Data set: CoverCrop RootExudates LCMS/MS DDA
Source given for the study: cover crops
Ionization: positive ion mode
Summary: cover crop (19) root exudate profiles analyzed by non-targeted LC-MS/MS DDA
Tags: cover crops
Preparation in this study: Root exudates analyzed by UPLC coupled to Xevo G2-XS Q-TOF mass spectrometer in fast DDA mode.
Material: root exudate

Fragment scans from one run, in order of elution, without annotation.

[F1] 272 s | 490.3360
120.0955 225
204.1466 251
205.1625 283
206.0579 228
206.1648 476
209.1431 267
225.1844 180
233.1521 209
235.1646 219
235.1767 206
252.1683 235
262.1556 251
307.1394 199
378.2793 299
413.3109 209
424.3255 219
454.3507 564
455.3640 203
471.3555 334
472.3484 999
472.3638 269
473.3614 526

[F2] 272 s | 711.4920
173.0696 28
175.0770 34
228.1606 27
239.1187 26
340.2560 60
369.1110 34
400.2598 30
453.3612 27
466.3363 29
471.3707 28
514.2526 42
554.4441 50
566.4241 27
580.6078 35
676.1440 78
693.4836 43
693.5220 32
694.2595 45
694.4858 31
694.5101 49
695.2148 34
711.5012 999

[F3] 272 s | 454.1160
149.1265 270
150.0006 270
172.1035 270
180.1085 280
189.0460 359
205.1604 489
207.1738 330
217.1611 479
252.1561 409
285.8486 270
292.0754 300
314.0815 280
323.0532 270
325.1662 330
380.1610 389
411.2448 350
419.1893 262
423.6794 270
426.0999 310
433.0854 389
436.2706 400
437.2339 999

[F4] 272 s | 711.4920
86.1023 735
227.1772 380
228.1681 471
238.1034 273
342.2544 570
343.1071 405
349.0286 653
358.2865 405
420.1281 298
454.3214 761
486.1684 256
489.1417 298
496.1213 454
530.1182 364
532.2136 471
572.2416 273
665.2494 405
667.3993 396
693.2282 355
693.4910 999
695.4865 265
707.5611 396

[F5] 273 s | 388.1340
140.1118 25
167.0358 108
167.0741 217
177.0551 52
180.0881 999
181.0882 58
181.0981 51
191.0701 93
198.1201 26
209.0821 326
210.0802 34
267.1823 24
343.1823 21
371.1974 25

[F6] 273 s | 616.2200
142.1293 44
149.0597 44
154.0953 87
178.1191 53
196.1327 46
196.1453 45
295.1016 75
323.0929 999
324.0966 92
341.1024 62
349.0719 47
387.1565 65
404.1828 46
449.3090 65
466.6804 59
496.1401 45
497.2823 60
503.0351 53
554.2498 364
598.3060 49
599.2702 57
607.2265 54

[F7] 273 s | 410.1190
125.0620 105
138.0551 152
189.1351 118
197.0176 108
202.0735 999
204.1056 135
210.1529 169
218.1716 125
267.1097 101
271.9771 172
320.1413 169
323.0961 98
357.1763 115
365.1685 213
367.1864 108
368.0637 111
369.1551 132
370.1811 145
374.2249 105
392.1583 203
393.1446 108
410.1179 199

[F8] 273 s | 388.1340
110.0384 21
125.0214 31
141.0631 35
167.0694 169
168.0450 22
177.0533 34
180.0885 999
181.0903 29
197.1747 21
209.0838 317
210.0801 35
211.1362 24
329.0442 25

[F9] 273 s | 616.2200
85.0320 77
118.0930 79
181.0501 70
196.1309 83
203.0257 77
214.1515 164
232.1595 95
251.0315 87
295.1022 110
299.1377 73
323.0938 999
324.0955 258
324.1186 77
341.1076 229
351.0906 75
367.0820 193
406.0684 257
528.1874 70
531.0766 124
554.2437 319
573.2591 77
575.2770 73

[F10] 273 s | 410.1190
116.0118 432
138.0603 388
178.0510 522
202.0687 552
228.1013 567
228.1182 388
230.1011 716
239.0858 686
257.1215 477
261.0338 477
263.9941 432
333.0775 999
335.1340 582
348.1259 403
350.0533 373
350.1362 418
353.1676 507
355.1132 432
367.2233 627
370.2561 448
380.2814 791
393.1041 448

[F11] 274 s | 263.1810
81.0301 34
81.0451 201
99.0563 46
107.0924 30
111.0576 22
130.0570 22
146.0959 26
147.1204 47
163.1248 999
164.1319 24
167.0748 28
181.1357 74
181.1443 38

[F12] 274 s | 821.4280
259.0810 22
319.0298 17
379.7296 12
447.2758 16
457.2498 15
472.1552 11
546.4937 11
563.1244 75
563.6691 16
598.9947 11
599.2381 32
615.1211 13
649.2805 13
659.2789 12
660.7045 12
693.6303 14
713.2727 13
736.0353 18
760.2209 11
761.1462 11
799.3787 13
821.4243 999
